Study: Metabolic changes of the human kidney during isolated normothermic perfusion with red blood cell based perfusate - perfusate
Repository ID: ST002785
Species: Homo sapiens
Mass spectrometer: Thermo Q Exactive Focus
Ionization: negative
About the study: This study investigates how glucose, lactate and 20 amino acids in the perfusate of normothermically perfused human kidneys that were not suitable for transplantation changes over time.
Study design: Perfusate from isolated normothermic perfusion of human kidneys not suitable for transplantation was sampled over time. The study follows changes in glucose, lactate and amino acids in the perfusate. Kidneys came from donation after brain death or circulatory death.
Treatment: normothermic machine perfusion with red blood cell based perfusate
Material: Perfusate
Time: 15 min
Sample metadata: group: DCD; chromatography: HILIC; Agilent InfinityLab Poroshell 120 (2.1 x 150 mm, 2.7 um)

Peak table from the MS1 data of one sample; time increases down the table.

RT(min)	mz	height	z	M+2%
3.39	515.992	3.7e4	-	-
3.39	312.908	1.2e5	-	-
3.39	91.967	1.1e5	-	-
3.39	281.054	7.6e4	-	-
3.39	330.481	6.7e4	-	-
3.39	356.983	6.6e4	-	-
3.39	314.905	5.8e4	-	-
3.39	134.990	4.9e4	-	-
3.39	356.915	4.0e4	-	-
3.40	96.922	1.6e5	-	-
3.40	251.945	1.2e5	-	-
3.40	329.483	9.3e4	-	-
3.40	311.223	3.5e4	-	-
3.42	94.990	1.0e5	-	-
3.42	498.325	3.3e4	-	-
3.43	209.934	5.3e4	-	-
3.44	96.988	3.0e4	-	-
3.44	187.019	1.4e5	-	-
3.45	141.011	3.7e4	-	-
3.45	252.023	3.6e4	-	-
3.45	165.837	2.3e5	-	-
3.45	280.938	6.6e4	-	-
3.45	319.241	4.2e4	-	-
3.48	370.159	2.2e5	-	-
3.48	87.045	1.3e5	-	-
3.48	180.859	5.5e4	-	-
3.49	257.939	1.3e5	-	-
3.50	202.961	4.9e4	-	-
3.50	134.990	3.1e4	-	-
3.50	163.840	2.0e5	-	-
3.50	214.145	3.1e4	-	-
3.51	177.860	4.0e4	-	-
3.51	302.066	3.7e4	-	-
3.52	168.832	1.0e5	-	-
3.52	213.964	5.5e4	-	-
3.54	118.927	4.9e4	-	-
3.55	167.048	3.6e4	-	-
3.55	222.968	2.4e5	-	-
3.55	385.150	1.2e5	-	-
3.55	180.053	5.8e4	-	-
3.55	239.913	5.7e4	-	-
3.56	288.922	2.3e5	1	42
3.56	303.050	2.0e5	-	-
3.56	123.022	4.2e4	-	-
3.56	241.003	3.5e4	-	-
3.56	407.129	1.3e5	-	-
3.56	239.005	8.9e4	-	-
3.56	305.047	7.6e4	-	-
3.56	149.045	4.2e4	-	-
3.57	286.925	2.3e5	-	-
3.57	406.135	8.6e4	-	-
3.57	283.082	7.4e4	-	-
3.57	250.949	4.6e4	-	-
3.58	186.002	1.2e5	-	-
3.58	237.008	8.9e4	-	-
3.58	237.916	8.6e4	-	-
3.58	277.060	1.4e5	1	37
3.58	175.965	7.3e4	-	-
3.59	176.961	2.5e5	-	-
3.59	184.005	1.8e5	-	-
3.59	149.025	6.5e4	-	-
3.59	283.069	3.2e4	-	-
3.59	201.983	5.2e4	-	-
3.59	142.925	4.9e4	-	-
3.59	259.936	4.6e4	-	-
3.59	183.934	3.3e4	-	-
3.59	408.132	3.0e4	-	-
3.60	161.935	1.9e5	-	-
3.61	173.968	1.6e5	-	-
3.61	236.093	3.4e4	-	-
3.61	217.048	3.1e4	-	-
3.61	152.884	1.8e5	-	-
3.61	134.938	3.2e4	-	-
3.62	105.019	3.7e4	-	-
3.63	267.036	3.6e4	-	-
3.63	335.037	2.3e5	-	-
3.63	337.034	8.2e4	-	-
3.63	268.801	6.2e4	-	-
3.63	243.135	4.7e4	-	-
3.63	162.934	4.0e4	-	-
3.64	226.996	2.0e5	-	-
3.64	344.022	3.4e4	-	-
3.64	157.976	4.8e4	-	-
3.64	342.025	4.2e4	-	-
3.64	265.040	3.8e4	-	-
3.65	132.954	1.5e5	-	-
3.65	131.035	8.2e4	-	-
3.65	229.119	7.5e4	-	-
3.65	439.970	5.9e4	-	-
3.65	437.973	5.4e4	-	-
3.65	134.852	4.2e4	-	-
3.65	266.804	4.1e4	-	-
3.65	202.108	3.4e4	-	-
3.66	297.064	6.5e4	-	-
3.67	166.023	8.8e4	-	-
3.67	333.040	2.2e5	1	-
3.67	160.044	1.7e5	-	-
3.67	132.075	1.2e5	-	-
3.67	270.798	4.9e4	-	-
3.68	150.886	1.8e5	-	-
